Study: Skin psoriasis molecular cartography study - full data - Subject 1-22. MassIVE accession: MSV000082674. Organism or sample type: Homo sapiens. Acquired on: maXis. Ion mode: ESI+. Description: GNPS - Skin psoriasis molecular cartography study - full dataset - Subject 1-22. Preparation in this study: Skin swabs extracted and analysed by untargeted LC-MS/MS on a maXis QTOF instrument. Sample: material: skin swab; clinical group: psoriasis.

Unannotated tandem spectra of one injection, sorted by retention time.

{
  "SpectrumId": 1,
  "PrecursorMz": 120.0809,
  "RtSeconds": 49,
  "data": [[120.0804,1000],[120.0120,113],[119.0961,96]]
}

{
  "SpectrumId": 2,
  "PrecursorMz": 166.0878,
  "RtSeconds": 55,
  "data": [[166.0872,1000],[120.0807,976],[121.0856,121],[149.0616,76],[131.0495,34],[149.0967,30]]
}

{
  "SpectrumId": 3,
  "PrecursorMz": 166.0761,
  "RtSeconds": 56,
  "data": [[120.0804,1000],[103.0527,54],[149.0598,31],[124.0862,31]]
}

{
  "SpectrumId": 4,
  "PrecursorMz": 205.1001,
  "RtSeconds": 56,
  "data": [[188.0678,1000],[146.0599,198],[163.1040,191],[105.9318,154],[188.0030,121],[147.0604,44]]
}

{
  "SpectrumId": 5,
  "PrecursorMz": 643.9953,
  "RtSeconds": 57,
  "data": [[296.9441,1000],[259.0094,771],[413.8538,688],[495.9496,590],[396.9816,508],[463.0366,312]]
}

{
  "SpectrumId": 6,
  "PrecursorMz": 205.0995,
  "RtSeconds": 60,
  "data": [[188.0717,1000],[146.0704,187],[103.0470,142],[170.0513,133],[144.0829,130],[116.9776,126],[146.0567,121],[200.9929,89],[165.1069,75],[189.0827,40]]
}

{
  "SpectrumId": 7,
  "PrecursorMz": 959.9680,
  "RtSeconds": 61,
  "data": [[959.9807,1000],[958.0151,229],[255.1221,208],[949.5817,186],[805.9714,178],[713.9545,174],[874.5053,165],[582.9343,153],[610.7040,144],[514.9339,140],[818.6524,131],[901.1758,131],[643.9912,106],[740.1182,93],[259.0824,64],[428.7054,47]]
}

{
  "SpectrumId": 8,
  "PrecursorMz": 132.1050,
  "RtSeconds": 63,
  "data": [[86.0977,1000],[132.1017,938],[115.0386,110],[88.0469,62]]
}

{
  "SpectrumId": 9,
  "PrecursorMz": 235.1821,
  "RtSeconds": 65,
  "data": [[143.1071,1000],[207.0414,943],[136.0053,772],[134.0088,686],[194.9854,614],[217.1030,514]]
}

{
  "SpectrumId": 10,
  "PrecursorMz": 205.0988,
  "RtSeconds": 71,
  "data": [[188.0711,1000],[118.0640,159],[109.1001,117],[205.0967,112],[158.0947,108],[186.9545,85],[158.9223,76]]
}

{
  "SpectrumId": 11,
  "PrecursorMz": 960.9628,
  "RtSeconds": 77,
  "data": [[960.9554,1000],[249.0535,954],[280.8019,939],[337.8797,818],[355.9035,757],[958.9990,742],[335.9118,636],[420.9068,621],[642.6658,606],[844.0198,530],[958.0010,530],[640.6635,485],[664.7533,485],[476.9105,455],[922.0710,439],[518.9906,424],[605.1847,394],[866.1190,394],[560.8817,379],[724.4557,333],[309.8741,242]]
}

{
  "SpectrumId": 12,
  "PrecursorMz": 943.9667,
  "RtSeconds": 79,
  "data": [[388.8275,1000],[750.4193,972],[323.1794,919],[683.9608,757],[677.1249,459]]
}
